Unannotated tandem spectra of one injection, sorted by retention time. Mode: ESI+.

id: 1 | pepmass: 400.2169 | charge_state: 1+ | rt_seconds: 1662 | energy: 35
Ion m/z | rel. int. [%]
----- | -----
222.954 | 6.3
238.078 | 5.9
258.784 | 5.0
268.106 | 100.0
270.193 | 3.9
294.958 | 16.7
378.087 | 4.5
380.189 | 3.9
382.163 | 8.2
390.656 | 5.8
$$$$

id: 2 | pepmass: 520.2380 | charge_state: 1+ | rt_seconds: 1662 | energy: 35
Ion m/z | rel. int. [%]
----- | -----
166.009 | 100.0
166.992 | 43.4
295.106 | 3.9
344.187 | 3.5
403.041 | 7.8
503.133 | 8.3
$$$$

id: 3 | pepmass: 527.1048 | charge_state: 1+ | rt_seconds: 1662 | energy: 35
Ion m/z | rel. int. [%]
----- | -----
409.067 | 100.0
$$$$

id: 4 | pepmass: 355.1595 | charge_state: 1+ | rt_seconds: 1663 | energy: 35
Ion m/z | rel. int. [%]
----- | -----
166.148 | 19.4
190.122 | 64.4
212.011 | 17.9
237.065 | 20.2
269.120 | 13.9
309.126 | 27.7
311.132 | 18.2
326.385 | 45.1
337.117 | 100.0
338.251 | 14.5
$$$$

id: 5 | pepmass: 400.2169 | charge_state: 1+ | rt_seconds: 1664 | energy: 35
Ion m/z | rel. int. [%]
----- | -----
136.037 | 4.2
223.050 | 4.4
238.227 | 5.6
258.900 | 8.7
268.119 | 100.0
270.137 | 5.2
294.923 | 20.5
378.089 | 6.9
379.022 | 4.0
382.353 | 6.2
$$$$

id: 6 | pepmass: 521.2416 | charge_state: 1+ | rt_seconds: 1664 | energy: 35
Ion m/z | rel. int. [%]
----- | -----
166.005 | 100.0
167.083 | 51.2
298.099 | 6.1
299.030 | 4.8
342.673 | 3.1
374.161 | 3.2
403.028 | 4.1
496.706 | 3.0
$$$$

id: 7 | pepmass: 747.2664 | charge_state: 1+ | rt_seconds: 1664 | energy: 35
Ion m/z | rel. int. [%]
----- | -----
351.314 | 28.2
352.265 | 38.4
360.244 | 26.2
478.315 | 18.3
481.388 | 37.4
498.233 | 18.6
710.341 | 24.6
711.259 | 27.9
728.486 | 100.0
729.544 | 44.4
$$$$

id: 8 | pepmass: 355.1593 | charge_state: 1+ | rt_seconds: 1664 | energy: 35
Ion m/z | rel. int. [%]
----- | -----
183.984 | 16.9
190.203 | 41.0
215.052 | 9.6
237.148 | 39.5
267.059 | 10.6
310.836 | 35.3
313.942 | 18.6
319.111 | 14.0
337.173 | 100.0
338.304 | 20.8
$$$$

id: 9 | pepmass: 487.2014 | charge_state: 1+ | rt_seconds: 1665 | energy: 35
Ion m/z | rel. int. [%]
----- | -----
307.221 | 23.2
309.278 | 43.7
325.272 | 100.0
382.873 | 83.6
423.381 | 24.6
442.266 | 24.5
468.779 | 26.2
469.809 | 39.9
478.654 | 34.6
480.711 | 20.8
$$$$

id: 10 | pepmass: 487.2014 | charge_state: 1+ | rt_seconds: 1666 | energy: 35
Ion m/z | rel. int. [%]
----- | -----
294.907 | 27.3
325.271 | 54.0
355.256 | 42.4
367.068 | 36.0
374.859 | 31.8
376.087 | 27.5
382.770 | 59.1
450.829 | 27.3
468.499 | 34.9
469.337 | 100.0
$$$$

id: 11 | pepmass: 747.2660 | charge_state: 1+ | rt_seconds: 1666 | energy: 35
Ion m/z | rel. int. [%]
----- | -----
269.062 | 23.7
350.881 | 41.1
352.284 | 77.1
370.191 | 32.2
480.304 | 26.0
481.478 | 77.1
600.379 | 30.9
682.958 | 41.3
728.506 | 100.0
729.456 | 52.3
$$$$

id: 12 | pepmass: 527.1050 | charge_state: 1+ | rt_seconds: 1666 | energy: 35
Ion m/z | rel. int. [%]
----- | -----
409.018 | 100.0
$$$$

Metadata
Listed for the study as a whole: Petroselinum crispum, blank sample
Acquired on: LTQ-FT (Thermo Fisher Scientific)
Run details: cultivar: Paramount; treatment: cultivation shelf grown; organism: Petroselinum crispum; tissue: shoot
Title: LC-MS analysis of parsley
Accession: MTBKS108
